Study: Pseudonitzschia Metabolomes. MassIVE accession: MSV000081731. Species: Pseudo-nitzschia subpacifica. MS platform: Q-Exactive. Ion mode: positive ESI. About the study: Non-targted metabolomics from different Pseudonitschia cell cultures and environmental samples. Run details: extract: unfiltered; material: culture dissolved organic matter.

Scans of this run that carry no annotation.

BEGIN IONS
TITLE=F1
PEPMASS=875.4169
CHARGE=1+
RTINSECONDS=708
270.9870 6
288.9964 4
329.0274 16
504.2281 3
555.2220 18
579.2190 23
581.2209 3
743.5044 3
752.8895 3
807.4310 100
END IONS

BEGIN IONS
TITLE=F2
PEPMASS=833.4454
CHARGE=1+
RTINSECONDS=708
127.8304 2
270.9851 16
329.0274 13
579.2194 21
581.2336 17
595.3184 3
796.5065 3
803.8952 3
833.4467 100
END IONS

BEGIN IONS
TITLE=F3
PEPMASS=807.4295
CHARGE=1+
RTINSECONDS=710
198.9642 2
270.9848 10
273.1816 4
288.9948 2
297.1797 2
312.2639 1
329.0281 16
555.2208 20
579.2214 29
807.4304 100
END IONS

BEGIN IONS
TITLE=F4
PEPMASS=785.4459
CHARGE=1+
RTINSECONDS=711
91.0543 3
285.2427 3
325.2346 9
349.2361 8
469.2809 11
489.2456 16
551.2503 3
559.4338 100
717.4560 88
785.4392 16
END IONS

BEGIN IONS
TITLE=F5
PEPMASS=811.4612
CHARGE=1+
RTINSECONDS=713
179.2133 3
330.7634 3
351.2520 5
489.2453 14
506.6939 3
585.4495 100
599.1675 3
737.9025 3
743.4694 45
811.4539 25
END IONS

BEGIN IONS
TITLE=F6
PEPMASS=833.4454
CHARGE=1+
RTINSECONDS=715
270.9858 12
286.9837 2
299.1968 3
329.0284 20
529.0018 2
555.2222 11
579.2187 17
581.2385 14
605.2374 10
833.4463 100
END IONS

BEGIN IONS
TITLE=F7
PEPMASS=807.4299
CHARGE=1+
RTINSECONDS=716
195.0023 2
270.9860 12
288.9930 2
329.0277 16
453.7197 2
505.2735 11
543.2871 2
555.2225 22
579.2209 32
807.4194 100
END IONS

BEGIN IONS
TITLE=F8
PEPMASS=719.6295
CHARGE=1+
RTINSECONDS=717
109.1013 4
115.0866 100
130.0864 27
291.2692 4
405.3478 27
419.3628 9
420.3473 22
423.3574 9
437.3739 27
719.6357 57
END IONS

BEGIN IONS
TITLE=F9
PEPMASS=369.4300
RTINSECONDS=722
85.1012 1
86.0966 2
95.0856 1
324.3260 100
369.4293 32
END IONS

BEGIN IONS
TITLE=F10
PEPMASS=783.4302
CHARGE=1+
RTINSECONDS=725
86.0608 1
198.9647 1
270.9863 12
273.1805 5
286.9811 1
288.9948 2
329.0275 17
555.2218 57
715.3898 7
783.4310 100
END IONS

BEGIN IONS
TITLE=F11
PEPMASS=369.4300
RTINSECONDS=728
86.0966 2
324.3260 100
369.4292 38
END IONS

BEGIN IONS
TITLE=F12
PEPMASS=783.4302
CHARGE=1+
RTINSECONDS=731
198.9659 2
228.9761 2
270.9854 10
273.1800 6
286.9811 1
288.9951 2
329.0276 18
453.2849 2
555.2216 51
783.4310 100
END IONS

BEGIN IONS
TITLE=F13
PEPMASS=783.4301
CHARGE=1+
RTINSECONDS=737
182.9698 1
198.9649 2
270.9857 12
273.1800 6
286.9804 1
288.9954 3
329.0276 16
453.2809 1
555.2214 54
783.4307 100
END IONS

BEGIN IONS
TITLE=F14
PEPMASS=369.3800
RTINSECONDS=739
86.0966 2
95.0855 1
324.3261 100
369.3838 59
END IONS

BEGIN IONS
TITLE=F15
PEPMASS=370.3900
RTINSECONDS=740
86.0968 1
324.3258 10
325.3292 100
370.3886 62
END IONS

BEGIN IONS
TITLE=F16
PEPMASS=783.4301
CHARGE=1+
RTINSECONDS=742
198.9651 2
228.9750 1
270.9859 10
273.1802 6
286.9803 2
288.9960 3
329.0276 14
453.2807 1
555.2216 51
783.4311 100
END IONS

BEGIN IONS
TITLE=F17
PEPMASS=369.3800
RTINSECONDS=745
85.1012 1
86.0966 2
95.0856 1
324.3261 100
369.3839 62
END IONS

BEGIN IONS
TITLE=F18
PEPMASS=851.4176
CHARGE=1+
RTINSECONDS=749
148.9259 2
198.9648 1
270.9858 7
273.1799 5
286.9813 1
288.9965 2
329.0274 11
555.2216 42
783.4311 100
END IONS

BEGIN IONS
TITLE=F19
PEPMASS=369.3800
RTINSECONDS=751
85.1013 1
86.0966 2
95.0856 1
324.3261 100
369.3839 62
END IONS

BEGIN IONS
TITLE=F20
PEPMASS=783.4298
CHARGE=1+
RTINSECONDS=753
182.9704 1
198.9649 2
270.9857 11
273.1799 7
286.9809 2
288.9971 2
329.0276 16
453.2812 2
555.2215 55
783.4307 100
END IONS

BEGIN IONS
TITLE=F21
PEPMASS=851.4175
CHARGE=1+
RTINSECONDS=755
198.9655 2
270.9859 7
273.1795 6
329.0276 11
345.0257 3
453.2819 2
555.2211 42
783.4307 100
END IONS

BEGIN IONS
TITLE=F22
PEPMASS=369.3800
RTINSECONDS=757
85.1013 1
86.0965 2
95.0855 1
324.3260 100
369.3838 55
END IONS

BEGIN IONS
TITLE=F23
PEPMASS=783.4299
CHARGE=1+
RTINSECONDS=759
182.9704 1
198.9650 2
270.9858 11
273.1799 6
286.9801 1
288.9961 3
329.0278 16
453.2817 1
555.2217 52
783.4310 100
END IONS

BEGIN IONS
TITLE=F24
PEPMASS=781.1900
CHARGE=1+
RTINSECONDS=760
91.0574 2
114.0498 2
553.2059 2
598.4600 2
713.3937 16
781.1892 100
END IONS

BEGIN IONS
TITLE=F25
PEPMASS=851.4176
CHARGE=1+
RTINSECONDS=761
148.9259 2
198.9654 2
270.9857 8
273.1805 5
288.9969 3
329.0279 12
345.0234 2
555.2215 46
783.4308 100
END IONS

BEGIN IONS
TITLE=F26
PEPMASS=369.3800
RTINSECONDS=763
85.1014 1
86.0965 2
95.0855 1
324.3261 100
369.3839 56
END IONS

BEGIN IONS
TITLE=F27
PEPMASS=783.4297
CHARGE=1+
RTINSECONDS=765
198.9647 2
228.9756 1
270.9856 11
273.1798 7
286.9804 2
288.9965 3
329.0276 15
453.2829 2
555.2213 54
783.4307 100
END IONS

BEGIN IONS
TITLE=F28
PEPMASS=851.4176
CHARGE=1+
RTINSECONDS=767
148.9258 2
198.9654 2
232.9469 1
270.9859 8
273.1798 4
288.9963 2
329.0278 10
345.0215 2
555.2214 38
783.4310 100
END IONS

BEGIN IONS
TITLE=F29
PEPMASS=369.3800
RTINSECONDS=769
85.1013 1
86.0965 2
324.3260 100
369.3839 63
END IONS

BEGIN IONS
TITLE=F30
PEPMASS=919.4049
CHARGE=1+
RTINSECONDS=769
148.9258 9
232.9464 4
270.9859 9
273.1797 5
288.9971 2
329.0281 11
345.0241 7
555.2218 40
783.4315 100
805.4152 2
END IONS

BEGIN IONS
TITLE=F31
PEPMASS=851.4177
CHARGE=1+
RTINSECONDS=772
148.9261 2
270.9857 8
273.1805 5
288.9973 2
329.0276 11
345.0248 2
555.2216 40
783.4310 100
END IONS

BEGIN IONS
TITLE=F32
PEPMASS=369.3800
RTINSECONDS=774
86.0965 2
95.0854 2
324.3260 100
369.3838 61
END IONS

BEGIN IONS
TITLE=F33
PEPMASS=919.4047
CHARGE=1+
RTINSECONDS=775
148.9258 12
232.9473 2
270.9853 6
273.1799 5
329.0258 8
345.0229 7
555.1394 2
555.2222 36
595.2160 1
783.4309 100
END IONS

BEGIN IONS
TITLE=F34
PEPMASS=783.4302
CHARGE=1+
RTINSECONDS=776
198.9648 3
228.9756 1
270.9856 13
273.1800 7
286.9804 2
288.9962 3
329.0277 18
453.2818 2
555.2216 56
783.4308 100
END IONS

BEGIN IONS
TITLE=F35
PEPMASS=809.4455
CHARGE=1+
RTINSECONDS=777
223.0927 2
270.9859 9
273.1790 3
299.1947 8
329.0276 17
555.2210 43
581.2356 24
618.0350 2
652.0215 2
809.4443 100
END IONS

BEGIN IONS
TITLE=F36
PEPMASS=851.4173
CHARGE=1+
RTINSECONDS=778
148.9251 2
198.9649 1
270.9858 9
273.1801 5
288.9968 2
329.0274 12
345.0233 2
555.2216 44
783.4309 100
END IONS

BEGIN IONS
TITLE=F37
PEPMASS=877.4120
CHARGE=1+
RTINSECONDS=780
270.9854 30
293.1477 10
329.0275 46
347.1963 9
555.2230 12
575.1895 57
581.2369 10
629.2394 26
809.4472 51
877.4167 100
END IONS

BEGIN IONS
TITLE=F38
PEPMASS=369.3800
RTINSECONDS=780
85.1013 1
86.0965 2
95.0856 1
324.3260 100
369.3838 60
END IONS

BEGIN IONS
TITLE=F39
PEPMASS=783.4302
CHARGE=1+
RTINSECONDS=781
168.9542 1
198.9646 2
270.9856 11
273.1800 8
286.9805 2
288.9959 3
329.0276 17
453.2815 2
555.2214 58
783.4308 100
END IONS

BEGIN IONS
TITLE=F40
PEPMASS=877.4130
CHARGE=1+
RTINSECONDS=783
270.9860 18
288.9959 5
293.1488 4
329.0275 27
347.1960 7
555.2202 7
575.1905 45
629.2369 23
809.4469 23
877.4155 100
END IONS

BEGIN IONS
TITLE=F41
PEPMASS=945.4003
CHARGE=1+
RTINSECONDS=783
148.9261 3
270.9851 15
288.9963 3
329.0289 17
347.1960 3
575.1901 35
629.2354 15
809.4488 24
877.2482 4
877.4150 100
END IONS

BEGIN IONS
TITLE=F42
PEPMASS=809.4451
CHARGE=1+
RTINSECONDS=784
89.0421 3
198.9644 2
270.9858 14
273.1782 3
288.9955 3
299.1953 4
329.0279 19
555.2216 37
581.2376 22
809.4463 100
END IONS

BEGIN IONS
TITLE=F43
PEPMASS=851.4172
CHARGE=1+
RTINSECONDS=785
90.9767 4
158.9642 3
226.9516 6
270.9863 7
273.1802 4
286.9901 16
329.0274 9
345.0230 2
555.2216 38
783.4308 100
END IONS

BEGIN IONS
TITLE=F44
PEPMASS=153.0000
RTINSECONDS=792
88.9525 29
89.0021 65
98.0073 39
100.0144 13
101.0110 10
111.9684 100
112.0180 15
117.9596 19
129.9790 58
135.9704 12
END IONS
